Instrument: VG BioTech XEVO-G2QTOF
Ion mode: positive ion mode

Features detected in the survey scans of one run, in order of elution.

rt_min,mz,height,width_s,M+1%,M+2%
4.29,511.190,8.3e2,1,-,-
4.29,273.089,1.4e3,1,-,-
4.29,664.205,1.0e3,1,-,-
4.29,610.190,5.2e2,1,-,-
4.29,450.110,9.0e2,2,-,-
4.30,372.208,4.8e2,1,-,-
4.30,465.191,8.0e2,1,-,-
4.30,236.144,1.0e3,2,-,-
4.30,163.040,4.6e2,1,-,-
4.30,110.022,4.3e2,1,-,-
4.30,494.193,7.4e2,2,-,-
4.30,628.174,6.7e2,1,58,-
4.30,225.146,4.6e2,0,-,-
4.30,210.159,7.6e2,1,-,-
4.30,655.172,5.5e2,1,-,-
4.31,636.246,9.0e2,2,-,-
4.31,610.165,6.3e2,2,36,-
4.31,649.221,4.7e2,1,-,-
4.31,450.117,4.6e2,3,-,-
4.31,628.183,7.5e2,1,-,-
4.31,648.199,6.7e2,1,-,-
4.31,723.288,5.2e2,1,-,-
4.31,841.365,4.9e2,1,31,-
4.32,652.221,6.5e2,3,-,-
4.32,636.234,6.1e2,1,54,-
4.32,834.281,5.6e2,3,-,-
4.32,265.103,5.2e2,1,-,-
4.32,465.198,4.3e2,1,-,-
4.32,401.160,1.2e3,2,-,-
4.32,177.055,6.7e2,4,-,-
4.32,493.168,6.5e2,1,-,-
4.32,664.201,8.8e2,1,-,-
4.32,620.221,6.5e2,2,-,-
4.32,655.170,4.5e2,2,-,-
4.33,493.187,1.1e3,1,-,-
4.33,637.156,5.1e2,2,-,-
4.33,609.171,5.9e2,1,36,-
4.33,205.086,5.9e2,2,-,-
4.33,236.143,4.8e2,1,-,-
4.34,636.251,6.4e2,0,-,-
